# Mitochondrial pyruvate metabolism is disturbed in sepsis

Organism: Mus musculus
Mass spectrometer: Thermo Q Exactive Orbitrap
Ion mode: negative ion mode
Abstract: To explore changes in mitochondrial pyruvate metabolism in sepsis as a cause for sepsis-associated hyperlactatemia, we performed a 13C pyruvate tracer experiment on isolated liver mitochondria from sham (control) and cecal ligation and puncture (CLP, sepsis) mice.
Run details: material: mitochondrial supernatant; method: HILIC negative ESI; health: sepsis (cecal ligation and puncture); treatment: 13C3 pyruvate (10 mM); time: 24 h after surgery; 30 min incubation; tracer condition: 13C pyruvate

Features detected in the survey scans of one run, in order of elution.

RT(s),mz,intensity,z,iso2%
532,234.084,8.7e5,-,-
532,214.924,8.3e5,-,-
532,167.834,7.6e5,-,-
532,162.842,7.1e5,-,-
532,94.925,6.8e5,-,-
532,129.869,6.2e5,-,-
532,322.169,6.0e5,-,-
532,136.892,5.8e5,-,-
532,274.151,5.8e5,-,-
532,255.821,5.0e5,-,-
532,197.022,4.4e5,-,-
532,153.869,4.2e5,-,-
532,188.882,3.5e5,-,-
532,196.111,3.3e5,-,-
532,293.931,1.9e6,-,-
532,321.230,9.8e5,-,-
532,310.105,6.4e5,-,-
532,324.166,4.2e5,-,-
533,212.087,3.2e5,-,-
533,213.926,2.9e6,-,-
533,118.969,9.1e5,-,-
533,295.928,6.0e5,-,-
533,330.131,3.6e5,-,-
534,116.972,2.6e6,-,-
534,194.095,1.7e6,1,32
534,130.957,1.4e6,-,-
534,72.993,1.3e6,-,-
534,160.999,7.3e5,-,-
534,125.892,5.7e5,-,-
534,124.895,5.6e5,-,-
534,292.095,5.4e5,-,-
534,132.954,5.1e5,-,-
534,292.933,4.9e5,-,-
534,215.032,4.2e5,-,-
534,294.110,3.6e5,-,-
534,195.934,3.3e5,-,-
534,224.069,3.3e5,-,-
535,210.090,1.1e6,-,-
536,346.294,6.8e5,1,-
537,122.907,8.3e5,-,-
537,140.917,5.0e5,-,-
538,204.965,2.5e6,-,-
538,206.960,9.3e5,-,-
538,181.919,5.5e5,-,-
538,264.985,3.0e5,-,-
539,233.994,4.5e5,-,-
539,146.983,5.0e5,-,-
539,286.967,3.7e5,-,-
540,205.963,2.2e6,-,-
540,90.924,3.3e5,-,-
540,185.012,7.8e5,-,-
540,253.030,6.1e5,-,-
540,187.022,4.7e5,-,-
541,171.027,6.0e6,1,-
541,247.013,4.4e5,-,-
542,287.965,4.4e5,-,-
542,139.080,2.8e6,-,-
542,215.053,1.1e6,-,-
542,174.002,7.4e5,-,-
542,138.074,3.3e5,-,-
543,201.038,1.6e6,-,-
543,199.022,1.5e6,-,-
543,146.046,1.8e6,-,-
543,199.028,4.9e5,-,-
546,128.035,3.0e6,-,-
546,92.034,6.7e5,-,-
549,132.030,3.7e5,-,-
549,238.948,3.3e5,-,-
551,130.944,7.3e6,-,-
551,267.045,4.8e5,-,-
551,149.024,3.7e5,-,-
551,116.931,3.2e5,-,-
551,156.001,7.3e5,-,-
552,256.118,5.1e5,-,-
553,338.141,6.4e5,-,-
554,169.051,4.3e5,-,-
555,161.894,6.6e5,-,-
555,164.895,5.9e5,-,-
555,156.999,4.9e5,-,-
555,188.129,4.4e5,-,-
555,173.045,3.8e5,-,-
555,78.959,1.0e6,-,-
555,136.040,9.2e5,-,-
555,159.122,4.3e5,-,-
555,112.004,3.9e5,-,-
556,178.973,1.0e6,-,-
556,173.104,3.5e5,-,-
557,300.126,2.5e6,-,-
557,100.004,6.9e5,-,-
557,127.997,3.2e5,-,-
557,123.009,4.5e5,-,-
557,109.029,4.2e5,-,-
557,119.025,4.0e5,-,-
560,305.022,7.1e5,-,-
561,96.970,6.0e6,-,-
561,94.981,3.9e6,-,-
563,302.232,1.9e6,-,-
563,401.129,9.6e5,1,-
563,345.274,6.9e5,-,-
564,117.056,5.8e6,-,-
564,263.968,4.4e5,-,-
565,130.944,9.0e6,-,-
565,145.062,1.4e6,-,-
565,125.024,5.3e5,-,-
565,301.130,3.3e5,-,-
565,146.966,3.3e5,-,-
567,206.906,3.0e5,-,-
568,92.975,4.3e5,-,-
569,203.904,3.2e5,-,-
570,199.059,7.2e5,-,-
571,204.904,7.3e5,-,-
572,130.944,8.6e6,-,-
572,143.021,4.1e5,-,-
572,303.236,3.5e5,-,-
574,139.038,1.0e6,-,-
574,105.019,7.4e5,-,-
574,181.072,3.0e5,-,-
574,223.019,2.9e6,-,-
574,169.017,8.2e5,-,-
574,86.061,6.9e5,-,-
574,169.051,5.1e5,-,-
574,220.898,3.2e5,-,-
574,136.991,3.1e5,-,-
575,198.905,4.5e5,-,-
576,127.015,3.9e5,-,-
576,152.072,3.8e5,-,-
576,167.032,3.6e5,-,-
576,122.025,5.5e6,-,-
576,99.009,2.0e6,-,-
576,238.869,6.6e5,-,-
576,242.872,3.9e5,-,-
577,75.009,8.6e6,-,-
578,162.893,1.5e6,-,-
578,159.894,9.8e5,-,-
578,108.996,8.6e5,-,-
578,201.904,4.8e5,-,-
580,236.870,3.9e5,-,-
580,239.871,3.5e5,-,-
581,234.872,6.0e5,-,-
582,160.893,1.0e6,-,-
583,169.062,8.7e5,-,-
583,158.893,5.7e5,-,-
583,185.007,5.1e5,-,-
583,123.028,4.1e5,-,-
584,274.129,8.0e5,-,-
584,154.947,4.0e5,-,-
584,139.040,3.3e5,-,-
584,237.871,6.7e5,-,-
585,349.196,3.9e5,-,-
586,185.043,5.6e6,1,-
586,229.069,3.8e5,-,-
587,202.903,5.4e5,-,-
587,251.014,6.5e5,-,-
587,324.176,4.0e5,-,-
588,230.175,4.2e5,-,-
588,143.991,2.1e6,-,-
588,240.870,9.7e5,-,-
588,110.025,5.2e5,-,-
588,200.903,3.0e5,-,-
589,232.978,4.2e5,-,-
590,169.012,5.2e6,-,-
590,171.986,1.4e6,-,-
591,130.944,1.0e7,-,-
592,197.006,1.4e6,-,-
592,137.024,6.3e5,-,-
592,213.038,1.4e6,-,-
592,269.087,3.5e5,-,-
593,171.030,1.2e6,-,-
593,183.027,6.6e5,-,-
593,147.030,5.8e5,-,-
594,144.967,5.3e5,-,-
594,353.160,3.0e5,-,-
594,186.150,3.3e5,-,-
595,118.933,3.4e5,-,-
595,172.958,2.2e6,-,-
595,201.957,4.1e5,-,-
595,390.230,3.9e5,-,-
596,353.160,3.5e5,-,-
596,119.035,5.9e6,1,-
596,113.024,2.5e6,-,-
596,130.051,6.1e5,-,-
596,170.015,3.1e5,-,-
598,182.996,4.2e5,-,-
599,156.895,9.5e5,-,-
599,164.002,7.8e5,-,-
600,202.027,3.1e5,-,-
602,282.019,3.4e5,-,-
604,254.024,1.1e6,-,-
604,188.017,8.5e5,-,-
604,377.227,7.6e5,-,-
604,348.980,3.4e5,-,-
605,216.048,2.3e6,-,-
605,186.001,4.9e5,-,-
605,214.032,3.3e5,-,-
605,200.016,6.5e6,-,-
605,171.020,3.5e5,-,-
605,202.032,3.4e5,-,-
606,232.030,5.1e5,-,-
606,313.023,4.9e5,-,-
606,173.025,3.0e5,-,-
607,349.231,8.1e5,1,-
607,149.974,4.5e5,-,-
607,325.187,3.7e5,-,-
609,174.996,4.1e6,-,-
609,265.980,1.7e6,-,-
609,266.978,1.2e6,-,-
609,147.977,1.1e6,-,-
609,285.029,1.1e6,-,-
609,209.977,6.9e5,-,-
609,248.007,5.9e5,-,-
609,158.006,4.8e5,-,-
609,184.007,4.0e5,-,-
610,89.016,7.1e6,-,-
610,187.996,7.4e5,-,-
610,270.081,5.3e5,-,-
610,147.030,4.8e5,-,-
611,352.206,9.1e5,1,-
611,365.154,6.1e5,-,-
611,316.033,2.6e6,-,-
611,267.975,6.1e5,-,-
611,347.143,3.2e5,-,-
612,297.982,8.5e5,-,-
612,205.959,5.7e5,-,-
612,263.034,4.4e5,-,-
613,432.269,5.0e5,-,-
614,296.984,1.1e6,-,-
614,432.134,5.2e5,-,-
614,147.030,4.4e5,-,-
614,279.012,3.0e5,-,-
614,89.016,8.8e6,-,-
614,205.031,6.2e5,-,-
615,134.895,3.0e5,-,-
616,380.237,5.3e6,1,-
616,108.029,3.6e6,-,-
616,202.023,2.7e6,-,-
616,122.045,1.6e6,-,-
616,181.045,1.1e6,-,-
616,249.144,6.2e5,-,-
616,204.967,3.6e5,-,-
616,279.118,3.5e5,-,-
616,189.944,3.2e5,-,-
617,186.006,2.6e6,-,-
617,219.000,7.0e5,-,-
617,327.989,6.8e5,-,-
617,298.980,4.6e5,-,-
617,221.037,3.1e5,-,-
617,364.241,5.9e5,-,-
618,265.139,1.2e6,-,-
618,199.055,4.9e5,-,-
618,147.030,4.3e5,-,-
619,328.987,7.1e5,-,-
620,146.966,1.0e6,-,-
620,235.908,3.4e5,-,-
622,144.027,3.3e5,-,-
626,349.159,5.4e5,-,-
626,171.030,5.1e5,-,-
627,421.235,4.8e5,-,-
628,155.035,3.1e5,-,-
629,170.043,6.4e5,-,-
633,282.019,3.3e5,-,-
633,155.002,7.8e6,-,-
635,240.870,6.9e5,-,-
637,100.934,7.0e6,-,-
637,96.970,3.6e6,-,-
637,271.939,3.6e5,-,-
638,237.871,4.6e5,-,-
639,234.975,4.9e6,-,-
639,161.914,1.5e6,-,-
639,199.028,3.0e5,-,-
640,155.002,9.9e6,-,-
640,185.043,4.1e6,-,-
640,171.030,6.9e5,-,-
640,401.129,6.2e5,-,-
640,317.975,5.6e5,-,-
640,238.869,4.8e5,-,-
640,158.893,4.6e5,-,-
640,199.022,3.5e5,-,-
640,240.124,3.3e5,-,-
640,171.020,3.0e5,-,-
640,171.027,4.3e5,-,-
641,127.001,2.3e6,-,-
641,147.030,5.2e5,-,-
642,155.035,3.5e5,-,-
643,139.038,7.5e5,-,-
643,146.966,9.9e5,-,-
643,156.991,4.8e5,-,-
644,232.118,3.7e5,-,-
644,316.977,3.2e5,-,-
645,305.022,3.3e5,-,-
645,94.981,3.3e6,-,-
645,213.038,1.3e6,-,-
645,146.966,1.2e6,-,-
645,210.090,6.7e5,-,-
645,157.012,5.5e5,-,-
645,116.972,5.2e5,-,-
645,124.984,3.8e5,-,-
645,144.967,3.7e5,-,-
645,185.007,3.6e5,-,-
645,319.230,3.5e5,-,-
646,178.973,3.9e5,-,-
647,262.129,3.7e5,-,-
648,234.134,1.9e6,-,-
648,199.059,6.0e5,-,-
649,117.056,7.5e6,-,-
649,89.024,5.2e6,-,-
649,171.986,2.0e6,-,-
649,142.020,1.3e6,-,-
649,147.030,5.4e5,-,-
650,197.006,2.2e6,1,-
650,143.991,1.8e6,-,-
650,158.893,4.2e5,-,-
651,240.123,3.6e5,-,-
651,194.095,9.5e5,-,-
651,169.050,4.3e5,-,-
652,167.032,3.9e5,-,-
653,240.123,3.0e5,-,-
654,169.051,4.7e5,-,-
655,251.014,6.4e5,-,-
656,146.966,1.1e6,-,-
656,169.012,6.5e6,-,-
656,86.061,7.9e5,-,-
656,88.004,6.5e5,-,-
656,196.092,3.4e5,-,-
656,173.909,3.2e5,-,-
656,102.020,3.0e5,-,-
659,182.996,5.8e5,-,-
659,118.059,4.2e5,-,-
659,141.019,3.1e5,-,-
659,345.274,3.0e5,-,-
659,158.893,4.2e5,-,-
661,88.012,1.7e6,-,-
661,156.999,3.8e5,-,-
661,240.124,3.4e5,-,-
661,146.966,9.1e5,-,-
664,170.015,3.2e5,-,-
665,418.225,4.0e5,-,-
666,155.002,1.0e7,-,-
666,156.001,5.8e5,-,-
666,147.030,4.9e5,-,-
666,246.134,4.3e5,-,-
666,158.893,4.0e5,-,-
666,240.123,3.6e5,-,-
666,89.013,3.3e5,-,-
668,87.010,3.7e5,-,-
669,353.156,4.1e5,-,-
670,205.071,1.3e6,-,-
672,390.230,1.2e6,-,-
672,158.893,3.7e5,-,-
673,240.124,3.4e5,-,-
673,100.934,8.0e6,-,-
673,176.909,5.2e5,-,-
673,158.893,3.9e5,-,-
673,186.150,3.8e5,-,-
674,223.019,1.7e6,-,-
674,172.061,5.4e5,-,-
674,147.030,4.9e5,-,-
674,159.122,4.7e5,-,-
674,174.077,3.1e5,-,-
674,170.910,3.1e5,-,-
674,240.123,3.4e5,-,-
677,155.002,1.0e7,1,-
677,100.934,8.0e6,-,-
677,240.123,3.9e5,-,-
682,158.893,4.2e5,-,-
683,155.002,1.0e7,-,-
683,174.908,3.6e5,-,-
684,286.089,3.1e5,-,-
687,155.035,6.0e5,-,-
689,240.124,4.2e5,-,-
689,205.091,1.4e6,-,-
689,155.035,7.7e5,-,-
689,147.030,4.5e5,-,-
689,170.046,3.1e5,-,-
691,240.048,3.9e5,-,-
692,116.921,4.1e6,1,-
692,170.082,3.3e6,1,-
692,99.926,2.8e6,-,-
692,133.051,2.7e6,-,-
692,188.093,2.3e6,1,-
692,142.051,1.9e6,-,-
692,156.067,1.5e6,-,-
692,94.030,2.7e6,1,-
692,168.067,1.2e6,-,-
692,162.020,9.5e5,-,-
692,163.004,4.5e5,-,-
692,174.019,4.3e5,-,-
692,134.025,4.3e5,-,-
692,144.045,3.3e5,-,-
695,100.934,8.7e6,-,-
695,111.009,1.1e6,-,-
695,158.046,1.1e6,-,-
696,118.030,8.0e5,-,-
696,153.019,3.1e5,-,-
697,139.040,3.7e5,-,-
698,99.009,1.9e6,-,-
698,240.124,4.6e5,-,-
699,158.893,4.1e5,-,-
700,153.056,7.5e5,-,-
702,203.056,2.8e6,1,-
702,160.061,1.3e6,-,-
